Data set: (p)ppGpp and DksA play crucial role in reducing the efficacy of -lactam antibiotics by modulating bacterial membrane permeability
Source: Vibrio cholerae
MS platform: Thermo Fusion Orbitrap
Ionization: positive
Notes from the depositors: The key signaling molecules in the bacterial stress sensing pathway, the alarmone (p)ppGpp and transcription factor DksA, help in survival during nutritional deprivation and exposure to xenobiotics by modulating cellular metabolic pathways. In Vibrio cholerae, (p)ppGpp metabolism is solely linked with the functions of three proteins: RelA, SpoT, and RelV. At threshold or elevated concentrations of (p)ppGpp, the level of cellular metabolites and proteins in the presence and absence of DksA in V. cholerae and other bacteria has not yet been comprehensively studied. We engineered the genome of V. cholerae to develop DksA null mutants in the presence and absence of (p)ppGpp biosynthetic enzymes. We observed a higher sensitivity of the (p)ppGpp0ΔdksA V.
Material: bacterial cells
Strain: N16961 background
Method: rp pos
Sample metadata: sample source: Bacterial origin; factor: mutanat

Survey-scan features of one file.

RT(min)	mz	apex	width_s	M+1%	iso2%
2.14	174.076	3.3e3	18	-	-
2.17	151.075	1.4e4	207	-	-
2.17	167.107	1.3e4	41	-	-
2.17	272.230	4.5e3	25	-	-
2.17	177.127	4.2e3	39	-	-
2.17	143.082	3.8e3	50	-	-
2.17	152.017	3.8e3	48	-	-
2.17	91.054	3.3e3	21	-	-
2.20	113.023	5.8e3	104	-	-
2.20	242.220	5.0e3	16	-	-
2.20	179.106	4.7e3	30	-	-
2.20	158.081	4.3e3	28	-	-
2.20	334.189	4.0e3	50	-	-
2.20	128.019	3.3e3	27	-	-
2.20	195.967	3.3e3	12	-	-
2.23	139.050	4.6e3	9	-	-
2.23	257.211	3.4e3	14	-	-
2.23	112.076	3.3e3	19	-	-
2.26	195.123	6.3e3	14	-	-
2.26	223.160	5.8e3	12	-	-
2.26	175.112	3.6e3	11	-	-
2.29	129.055	6.4e3	97	-	-
2.29	115.039	6.2e3	18	-	-
2.29	173.542	5.8e3	14	-	-
2.29	272.267	4.0e3	16	-	-
2.29	236.209	3.8e3	12	-	-
2.32	277.265	9.9e3	76	-	-
2.32	146.938	6.6e3	124	-	-
2.32	179.106	5.8e3	23	-	-
2.32	141.014	4.5e3	37	-	-
2.32	203.059	3.8e3	16	-	-
2.32	174.076	3.5e3	11	-	-
2.32	284.929	3.4e3	9	-	-
2.32	181.086	3.3e3	23	-	-
2.32	115.087	3.0e3	21	-	-
2.32	306.243	2.9e3	12	-	-
2.35	241.253	4.4e3	129	-	-
2.37	105.935	5.4e3	78	-	-
2.37	189.112	4.3e3	74	-	-
2.37	102.063	3.2e3	28	-	-
2.37	279.272	3.1e3	12	-	-
2.40	141.091	1.5e4	34	-	-
2.40	464.131	5.0e3	145	-	-
2.40	243.196	4.7e3	16	-	-
2.40	158.126	4.2e3	32	-	-
2.43	106.992	1.1e4	117	-	-
2.43	107.951	6.1e3	71	-	-
2.43	178.964	5.9e3	122	-	-
2.43	258.251	5.8e3	154	-	-
2.43	163.039	5.2e3	27	-	-
2.43	96.089	4.3e3	46	-	-
2.43	450.114	4.0e3	14	-	-
2.46	142.167	5.1e3	115	-	-
2.46	124.120	4.7e3	48	-	-
2.46	256.160	4.0e3	37	-	-
2.46	130.131	3.6e3	37	-	-
2.46	139.050	3.2e3	12	-	-
2.49	171.102	7.3e3	96	-	-
2.49	100.112	4.6e3	37	-	-
2.49	227.164	4.4e3	69	-	-
2.49	465.128	3.8e3	16	-	-
2.49	267.268	3.8e3	18	-	-
2.49	138.055	3.3e3	19	-	-
2.49	252.189	3.2e3	16	-	-
2.52	125.003	1.1e4	101	-	-
2.52	520.139	5.7e3	80	-	-
2.52	313.214	5.6e3	80	-	-
2.52	195.966	5.1e3	53	-	-
2.52	203.107	4.1e3	41	-	-
2.52	115.050	3.6e3	32	-	-
2.52	155.134	3.1e3	11	-	-
2.55	183.102	9.3e3	21	-	-
2.55	105.070	4.0e3	14	-	-
2.55	236.173	3.9e3	12	-	-
2.58	193.122	7.8e3	55	-	-
2.58	97.008	5.9e3	115	-	-
2.58	234.952	4.9e3	96	-	-
2.58	142.131	4.7e3	89	-	-
2.58	115.038	4.7e3	12	-	-
2.58	251.237	3.9e3	76	-	-
2.58	72.089	3.4e3	67	-	-
2.58	279.272	3.1e3	11	-	-
2.58	126.100	3.0e3	11	-	-
2.61	237.185	5.3e3	37	-	-
2.61	172.141	4.4e3	64	-	-
2.61	106.004	3.7e3	48	-	-
2.61	250.201	3.7e3	18	-	-
2.61	385.153	3.0e3	18	-	-
2.64	131.034	4.2e3	37	-	-
2.64	594.158	4.0e3	18	-	-
2.64	265.216	4.0e3	14	-	-
2.64	143.997	3.7e3	14	-	-
2.64	267.196	3.6e3	32	-	-
2.64	116.017	3.0e3	18	-	-
2.67	373.081	6.2e3	23	-	-
2.67	153.054	5.0e3	48	-	-
2.67	90.063	4.5e3	120	-	-
2.67	151.975	4.2e3	44	-	-
2.67	151.009	3.9e3	12	-	-
2.67	266.978	3.8e3	23	-	-
2.67	388.128	3.1e3	23	-	-
2.70	107.001	4.9e3	119	-	-
2.70	284.929	4.2e3	14	-	-
2.70	158.126	2.8e3	16	-	-
2.73	183.174	1.5e4	205	-	-
2.73	160.097	4.2e3	23	-	-
2.76	136.953	1.5e4	115	-	-
2.76	135.945	9.1e3	89	-	-
2.76	171.102	8.0e3	34	-	-
2.76	223.160	5.6e3	18	-	-
2.76	179.107	5.6e3	16	-	-
2.76	159.113	5.2e3	48	-	-
2.76	297.279	5.1e3	55	-	-
2.76	179.179	4.9e3	32	-	-
2.76	231.196	3.3e3	14	-	-
2.76	219.211	3.0e3	7	-	-
2.79	183.101	8.4e3	9	-	-
2.82	118.094	4.5e3	39	-	-
2.82	81.045	4.0e3	28	-	-
2.82	159.013	2.7e3	12	-	-
2.85	115.039	6.8e3	18	-	-
2.85	316.133	3.8e3	30	-	-
2.85	194.147	3.5e3	11	-	-
2.85	272.230	3.1e3	18	-	-
2.88	243.196	4.3e3	12	-	-
2.88	442.301	3.9e3	51	-	-
2.88	307.112	3.5e3	25	-	-
2.91	117.102	3.7e3	16	-	-
2.94	205.122	5.8e3	128	-	-
2.94	236.173	3.4e3	12	-	-
2.94	207.159	3.1e3	7	-	-
2.94	177.127	3.0e3	34	-	-
2.97	179.106	6.1e3	11	-	-
2.97	206.198	4.8e3	34	-	-
2.97	95.061	4.1e3	46	-	-
2.97	139.039	3.5e3	21	-	-
2.97	250.188	3.4e3	28	-	-
2.97	617.200	3.4e3	11	-	-
2.99	373.081	6.4e3	19	-	-
2.99	143.082	4.6e3	48	-	-
2.99	282.279	4.5e3	28	-	-
2.99	241.954	4.2e3	12	-	-
2.99	177.007	3.8e3	18	-	-
3.02	130.965	1.7e4	14	-	-
3.02	223.160	5.3e3	12	-	-
3.02	141.066	5.0e3	53	-	-
3.02	428.382	4.5e3	58	-	-
3.02	196.178	4.4e3	14	-	-
3.02	256.160	4.1e3	19	-	-
3.02	235.190	3.1e3	19	-	-
3.05	141.091	1.3e4	35	-	-
3.05	227.164	4.6e3	74	-	-
3.05	189.164	4.2e3	30	-	-
3.05	158.126	4.1e3	28	-	-
3.05	223.097	3.3e3	21	-	-
3.05	267.232	3.1e3	11	-	-
3.08	594.158	5.1e3	21	-	-
3.08	142.131	4.0e3	12	-	-
3.08	270.251	3.7e3	32	-	-
3.08	145.086	3.1e3	28	-	-
3.11	229.144	3.5e3	16	-	-
3.11	111.055	3.2e3	34	-	-
3.11	175.111	2.9e3	28	-	-
3.11	216.996	2.8e3	12	-	-
3.11	105.935	2.7e3	19	-	-
3.14	207.211	5.8e3	182	-	-
3.14	179.107	5.7e3	16	-	-
3.14	362.139	4.2e3	115	-	-
3.14	251.201	4.2e3	71	-	-
3.17	167.107	1.4e4	35	-	-
3.17	277.265	6.0e3	23	-	-
3.17	237.185	4.6e3	14	-	-
3.17	100.112	4.3e3	21	-	-
3.17	96.089	4.2e3	11	-	-
3.17	172.992	4.0e3	14	-	-
3.17	125.071	4.0e3	23	-	-
3.17	164.136	3.8e3	16	-	-
3.20	115.039	6.1e3	30	-	-
3.20	266.978	5.1e3	30	-	-
3.20	189.112	3.6e3	46	-	-
3.20	617.199	3.2e3	43	-	-
3.20	173.079	3.0e3	7	-	-
3.23	449.122	5.9e3	21	-	-
3.23	179.179	4.4e3	35	-	-
3.23	143.034	3.9e3	12	-	-
3.23	70.065	3.8e3	16	-	-
3.23	131.034	3.3e3	9	-	-
3.23	206.067	2.6e3	9	-	-
3.26	183.101	9.6e3	39	-	-
3.26	137.060	7.3e3	143	-	-
3.26	146.974	5.1e3	73	-	-
3.26	136.120	4.5e3	37	-	-
3.26	225.149	4.4e3	78	-	-
3.26	239.149	4.1e3	14	-	-
3.26	392.288	4.1e3	37	-	-
3.26	153.055	3.6e3	57	-	-
3.26	163.039	3.0e3	11	-	-
3.29	229.180	5.4e3	30	-	-
3.29	245.949	4.7e3	19	-	-
3.29	292.220	4.3e3	18	-	-
3.29	359.211	3.1e3	11	-	-
3.29	88.039	2.8e3	14	-	-
3.32	141.055	3.9e3	18	-	-
3.32	267.196	3.5e3	11	-	-
3.35	301.059	4.4e3	12	-	-
3.38	383.168	6.1e3	244	-	-
3.38	187.169	4.1e3	21	-	-
3.38	158.081	3.5e3	27	-	-
3.41	115.039	7.2e3	12	-	-
3.41	250.201	6.1e3	30	-	-
3.41	179.106	5.0e3	16	-	-
3.41	131.951	3.3e3	14	-	-
3.44	374.103	1.3e4	66	-	-
3.44	161.012	1.0e4	376	-	-
3.44	161.117	4.8e3	66	-	-
3.44	300.061	4.7e3	39	-	-
3.44	117.055	4.7e3	71	-	-
3.44	272.267	3.7e3	34	-	-
3.44	158.003	3.5e3	16	-	-
3.47	74.068	4.8e3	103	-	-
3.47	223.160	4.7e3	37	-	-
3.47	431.086	4.6e3	18	-	-
3.47	251.201	3.3e3	9	-	-
3.50	373.081	8.0e3	28	-	-
3.53	171.102	6.3e3	21	-	-
3.53	139.050	5.7e3	85	-	-
3.53	280.097	4.5e3	30	-	-
3.56	167.107	1.2e4	25	-	-
3.56	129.055	6.5e3	25	-	-
3.56	112.084	4.7e3	43	-	-
3.56	251.237	4.4e3	25	-	-
3.56	218.183	4.0e3	58	-	-
3.56	118.094	3.4e3	9	-	-
3.61	179.106	5.2e3	32	-	-
3.61	392.288	5.1e3	14	-	-
3.61	142.167	4.1e3	39	-	-
3.61	136.120	3.4e3	14	-	-
3.64	115.038	5.7e3	16	-	-
3.64	203.143	4.7e3	42	-	-
3.64	203.059	4.5e3	27	-	-
3.64	161.133	4.4e3	30	-	-
3.64	142.131	3.4e3	18	-	-
3.64	155.134	2.9e3	50	-	-
3.67	183.102	1.0e4	64	-	-
3.67	122.089	3.8e3	23	-	-
3.67	110.060	3.8e3	9	-	-
3.67	119.070	3.6e3	51	-	-
3.67	88.039	3.1e3	12	-	-
3.70	215.201	6.2e3	227	-	-
3.70	256.079	6.0e3	42	-	-
3.70	267.196	5.1e3	14	-	-
3.70	102.128	4.8e3	30	-	-
3.70	242.220	4.5e3	12	-	-
3.70	197.117	4.0e3	14	-	-
3.70	229.180	3.8e3	11	-	-
3.70	117.102	3.8e3	18	-	-
3.70	115.050	3.1e3	11	-	-
3.73	131.070	6.1e3	230	-	-
3.73	680.110	4.8e3	27	-	-
3.73	158.126	4.2e3	39	-	-
3.73	253.180	4.0e3	18	-	-
3.73	313.199	4.0e3	14	-	-
3.73	141.055	3.6e3	25	-	-
3.73	143.034	3.6e3	18	-	-
3.76	194.162	4.3e3	34	-	-
3.76	210.113	4.0e3	42	-	-
3.76	152.969	3.5e3	27	-	-
3.76	103.039	3.3e3	12	-	-
3.79	150.113	5.3e3	19	-	-
3.79	307.112	3.7e3	21	-	-
3.82	316.133	4.6e3	41	-	-
3.82	245.949	3.3e3	18	-	-
3.85	129.054	6.6e3	14	-	-
3.85	195.138	6.0e3	41	-	-
3.85	369.352	4.1e3	19	-	-
3.88	520.139	6.0e3	62	-	-
3.88	321.319	4.7e3	110	-	-
3.88	278.233	4.0e3	83	-	-
3.88	181.002	3.8e3	18	-	-
3.88	201.112	3.6e3	23	-	-
3.88	164.977	3.2e3	25	-	-
3.91	163.039	4.9e3	42	-	-
3.91	159.113	4.4e3	55	-	-
3.94	120.981	1.6e4	307	-	-
3.94	526.641	1.1e4	9	-	-
3.94	129.066	4.3e3	39	-	-
3.94	113.019	4.0e3	11	-	-
3.94	181.085	3.4e3	16	-	-
3.97	392.288	4.4e3	19	-	-
3.97	177.127	3.6e3	25	-	-
3.97	175.985	3.5e3	21	-	-
3.97	289.237	3.2e3	14	-	-
4.00	147.014	9.0e3	120	-	-
4.00	180.102	4.9e3	28	-	-
4.00	241.180	4.4e3	124	-	-
4.00	243.196	3.9e3	34	-	-
4.00	141.066	3.7e3	16	-	-
4.03	276.119	1.1e4	14	-	-
4.03	241.954	5.5e3	129	-	-
4.03	131.107	4.0e3	12	-	-
4.03	136.076	3.9e3	30	-	-
4.03	279.272	3.7e3	18	-	-
4.06	171.102	7.3e3	37	-	-
4.06	115.038	5.5e3	11	-	-
4.06	469.099	5.0e3	78	-	-
4.06	203.107	4.5e3	42	-	-
4.06	112.076	4.1e3	27	-	-
4.06	175.111	3.9e3	44	-	-
4.06	122.089	3.4e3	21	-	-
4.09	198.037	8.0e3	18	-	-
4.09	191.179	5.6e3	140	-	-
4.09	594.158	4.7e3	58	-	-
4.09	161.970	4.3e3	25	-	-
4.09	112.084	4.1e3	27	-	-
4.12	164.979	4.7e3	83	-	-
4.12	465.128	4.4e3	18	-	-
4.12	306.243	4.4e3	69	-	-
4.12	252.189	4.0e3	14	-	-
4.12	225.148	3.5e3	23	-	-
4.12	179.179	3.4e3	23	-	-
4.15	143.959	5.3e3	48	-	-
4.15	143.082	3.7e3	39	-	-
4.15	206.199	3.3e3	16	-	-
4.15	131.961	2.8e3	11	-	-
4.18	196.003	6.7e3	19	-	-
4.18	93.013	4.8e3	110	-	-
4.18	280.097	4.8e3	32	-	-
4.20	151.075	9.8e3	28	-	-
4.20	118.094	4.1e3	28	-	-
4.20	144.110	4.0e3	44	-	-
4.20	137.107	3.8e3	14	-	-
4.23	181.987	1.6e4	232	-	-
4.23	227.164	4.1e3	16	-	-
4.23	181.085	3.9e3	32	-	-
4.26	590.671	1.3e4	11	-	-
4.26	222.113	6.0e3	87	-	-
4.26	428.382	4.6e3	44	-	-
4.26	81.053	4.4e3	18	-	-
4.26	179.106	4.3e3	11	-	-
4.26	217.159	3.4e3	14	-	-
4.29	227.064	1.3e4	19	-	-
4.29	217.107	8.4e3	83	-	-
4.29	195.123	7.8e3	23	-	-
4.29	205.082	5.9e3	35	-	-
4.29	243.232	5.7e3	101	-	-
4.29	115.039	5.2e3	9	-	-
4.29	431.086	4.6e3	34	-	-
4.29	104.071	3.7e3	14	-	-
4.32	208.133	1.3e4	18	-	-
4.32	123.003	3.9e3	12	-	-
4.32	194.147	3.7e3	9	-	-
4.35	635.628	1.2e4	12	-	-
4.35	620.648	1.0e4	11	-	-
4.35	638.635	9.7e3	18	-	-
4.35	649.625	8.1e3	9	-	-
4.35	158.081	4.2e3	51	-	-
4.38	641.642	1.1e4	7	-	-
4.38	171.102	7.2e3	21	-	-
4.38	177.007	4.8e3	39	-	-
4.38	197.116	4.5e3	57	-	-
4.38	617.199	3.3e3	12	-	-
4.38	334.189	3.3e3	35	-	-
4.41	192.138	6.6e3	21	-	-
4.41	187.097	5.8e3	96	-	-
4.41	173.079	4.4e3	89	-	-
4.44	239.076	4.9e3	21	-	-
4.44	117.102	3.8e3	14	-	-
4.44	194.162	3.3e3	34	-	-
4.47	597.180	8.9e3	18	-	-
4.47	155.070	7.7e3	321	-	-
4.47	213.149	5.2e3	27	-	-
4.47	175.985	4.0e3	21	-	-
4.47	199.094	3.2e3	30	-	-
4.50	212.053	1.7e4	23	-	-
4.50	181.029	1.4e4	64	-	-
4.50	166.086	6.2e3	62	-	-
4.50	520.140	5.4e3	32	-	-
4.50	257.211	4.0e3	23	-	-
4.50	201.185	4.0e3	14	-	-
4.50	96.089	3.2e3	19	-	-
4.53	236.209	5.0e3	58	-	-
4.53	215.201	4.5e3	23	-	-
4.53	201.112	4.1e3	16	-	-
4.56	449.122	5.7e3	27	-	-
4.56	392.288	4.8e3	19	-	-
4.56	74.068	4.0e3	18	-	-
4.56	252.189	3.7e3	14	-	-
4.56	152.969	3.0e3	16	-	-
4.59	768.123	1.1e4	12	-	-
4.59	151.075	7.8e3	11	-	-
4.59	165.139	6.2e3	145	-	-
4.59	203.107	4.9e3	14	-	-
4.59	594.158	4.0e3	23	-	-
4.59	220.178	3.9e3	34	-	-
4.62	113.019	3.9e3	21	-	-
4.62	278.233	3.3e3	11	-	-
4.65	129.055	6.6e3	46	-	-
4.65	164.979	5.2e3	76	-	-
4.65	280.097	5.0e3	114	-	-
4.65	138.055	4.8e3	23	-	-
